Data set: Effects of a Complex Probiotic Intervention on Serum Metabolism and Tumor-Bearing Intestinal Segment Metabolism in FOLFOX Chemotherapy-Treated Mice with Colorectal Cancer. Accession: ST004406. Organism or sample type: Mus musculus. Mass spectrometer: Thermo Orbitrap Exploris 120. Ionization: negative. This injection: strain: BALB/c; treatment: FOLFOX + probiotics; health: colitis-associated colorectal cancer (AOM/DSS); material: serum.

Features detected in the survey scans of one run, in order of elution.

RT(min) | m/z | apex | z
1.81 | 263.069 | 3.4e5 | -
1.81 | 659.510 | 3.3e5 | -
1.81 | 187.097 | 3.1e5 | -
1.81 | 1108.710 | 2.9e5 | 1
1.81 | 119.016 | 2.8e5 | -
1.81 | 865.643 | 2.5e5 | -
1.81 | 1104.730 | 2.5e5 | -
1.81 | 656.307 | 2.0e5 | -
1.81 | 744.391 | 1.8e5 | -
1.82 | 401.208 | 2.0e6 | 1
1.82 | 1079.666 | 1.9e6 | 1
1.82 | 433.234 | 1.3e6 | -
1.82 | 211.108 | 1.1e6 | -
1.82 | 888.593 | 1.0e6 | 1
1.82 | 1105.738 | 9.9e5 | -
1.82 | 624.386 | 8.9e5 | 1
1.82 | 514.304 | 8.7e5 | 1
1.82 | 116.928 | 8.1e5 | -
1.82 | 321.093 | 7.8e5 | -
1.82 | 428.227 | 7.7e5 | -
1.82 | 259.012 | 6.2e5 | -
1.82 | 640.333 | 5.9e5 | -
1.82 | 664.452 | 4.5e5 | -
1.82 | 618.288 | 4.2e5 | -
1.82 | 632.262 | 4.2e5 | -
1.82 | 131.071 | 3.9e5 | -
1.82 | 607.334 | 3.3e5 | -
1.82 | 987.672 | 2.6e5 | -
1.82 | 116.972 | 2.4e5 | -
1.82 | 490.328 | 2.4e5 | -
1.82 | 641.414 | 2.4e5 | -
1.82 | 1099.634 | 2.3e5 | -
1.82 | 636.258 | 2.2e5 | -
1.82 | 642.333 | 2.0e5 | -
1.83 | 538.349 | 1.6e6 | 1
1.83 | 622.370 | 1.5e6 | 1
1.83 | 1102.716 | 1.1e6 | -
1.83 | 544.315 | 1.1e6 | 1
1.83 | 1075.636 | 9.5e5 | 1
1.83 | 182.012 | 8.6e5 | -
